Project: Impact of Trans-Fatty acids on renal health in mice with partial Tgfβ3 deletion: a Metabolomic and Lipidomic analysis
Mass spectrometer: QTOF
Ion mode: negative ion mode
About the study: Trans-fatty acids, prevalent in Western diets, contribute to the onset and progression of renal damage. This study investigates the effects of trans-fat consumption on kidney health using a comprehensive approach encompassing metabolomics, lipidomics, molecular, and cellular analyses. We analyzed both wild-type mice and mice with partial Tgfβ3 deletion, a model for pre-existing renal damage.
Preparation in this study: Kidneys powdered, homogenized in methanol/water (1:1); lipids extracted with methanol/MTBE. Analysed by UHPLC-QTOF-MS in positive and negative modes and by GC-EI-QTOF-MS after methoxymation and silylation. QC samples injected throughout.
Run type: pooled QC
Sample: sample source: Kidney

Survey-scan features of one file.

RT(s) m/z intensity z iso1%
1990 678.793 1.5e3 - -
1990 393.895 1.3e3 - -
1990 390.904 1.1e3 - -
1990 525.917 1.0e3 - -
1991 203.973 3.8e3 - -
1991 106.926 1.7e3 - -
1991 642.898 1.3e3 - -
1991 760.736 1.0e3 - -
1991 196.921 9.6e2 - -
1992 1036.993 1.7e3 - -
1992 257.919 1.6e3 - -
1992 592.901 1.3e3 - -
1992 692.894 1.2e3 - -
1993 544.820 1.9e3 - -
1993 325.904 1.4e3 - -
1993 129.871 1.1e3 - -
1993 475.838 1.0e3 - -
1994 390.874 1.3e3 - -
1994 492.908 1.3e3 - -
1994 120.897 1.3e3 - -
1994 500.976 1.0e3 - -
1994 341.860 9.9e2 - -
1994 748.779 9.9e2 - -
1995 353.899 1.5e3 - -
1995 776.959 1.4e3 - -
1995 742.891 1.1e3 - -
1996 662.963 1.7e3 - -
1996 528.851 1.1e3 - -
1997 141.890 2.0e3 - -
1997 344.861 1.6e3 - -
1997 792.887 1.0e3 - -
1998 712.959 1.3e3 - -
1998 233.933 9.8e2 - -
2000 489.861 1.1e3 - -
2001 642.960 2.3e3 - -
2001 692.957 1.8e3 - -
2001 514.881 1.1e3 - -
2001 157.967 1.0e3 - -
2002 217.952 2.8e3 - -
2002 157.931 1.8e3 - -
